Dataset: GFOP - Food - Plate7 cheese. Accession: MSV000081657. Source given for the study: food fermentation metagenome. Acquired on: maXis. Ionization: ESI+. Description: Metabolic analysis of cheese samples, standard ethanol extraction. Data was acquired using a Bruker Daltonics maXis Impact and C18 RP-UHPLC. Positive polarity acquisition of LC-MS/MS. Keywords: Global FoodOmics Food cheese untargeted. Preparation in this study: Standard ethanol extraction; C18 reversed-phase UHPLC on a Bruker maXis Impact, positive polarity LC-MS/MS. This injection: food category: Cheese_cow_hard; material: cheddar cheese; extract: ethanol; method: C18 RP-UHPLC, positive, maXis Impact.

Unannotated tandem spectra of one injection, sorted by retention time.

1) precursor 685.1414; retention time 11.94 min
[670.777, 100]
[683.437, 80]
[671.111, 69]
[394.236, 45]
[671.449, 43]
[176.064, 36]
[160.034, 34]
[559.514, 33]
[452.284, 32]
[423.261, 32]

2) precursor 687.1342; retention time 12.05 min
[687.135, 100]
[685.444, 10]
[563.369, 3]
[135.003, 2]
[467.306, 2]
[679.454, 2]
[447.290, 2]
[481.305, 2]
[162.051, 2]

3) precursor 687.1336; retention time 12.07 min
[687.135, 100]
[685.436, 14]
[176.063, 3]
[135.003, 3]
[409.264, 3]
[505.331, 2]
[679.452, 2]
[380.251, 2]
[447.290, 2]

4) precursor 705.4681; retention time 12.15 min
[705.465, 100]
[135.003, 11]
[686.794, 8]
[690.458, 8]
[687.472, 7]
[162.051, 5]
[690.799, 5]
[703.544, 5]
[703.218, 4]
[452.284, 4]

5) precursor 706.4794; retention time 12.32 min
[706.482, 100]
[703.551, 8]
[525.353, 4]
[447.304, 4]
[135.002, 4]
[162.048, 4]
[690.136, 3]
[690.458, 3]
[690.799, 3]
[704.540, 3]

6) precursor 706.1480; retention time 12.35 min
[706.149, 100]
[447.295, 5]
[703.490, 4]
[135.002, 4]
[690.128, 4]
[703.543, 4]
[409.267, 3]
[702.982, 3]
[505.333, 3]

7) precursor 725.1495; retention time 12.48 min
[725.148, 100]
[706.146, 10]
[710.147, 9]
[685.424, 8]
[706.484, 8]
[709.810, 8]
[709.469, 8]
[135.001, 8]
[423.261, 5]
[706.808, 5]

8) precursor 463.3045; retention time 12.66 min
[463.302, 100]
[162.050, 8]
[158.967, 7]
[135.004, 6]

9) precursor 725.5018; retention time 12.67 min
[725.494, 100]
[685.438, 19]
[135.002, 11]
[661.533, 8]
[686.437, 7]
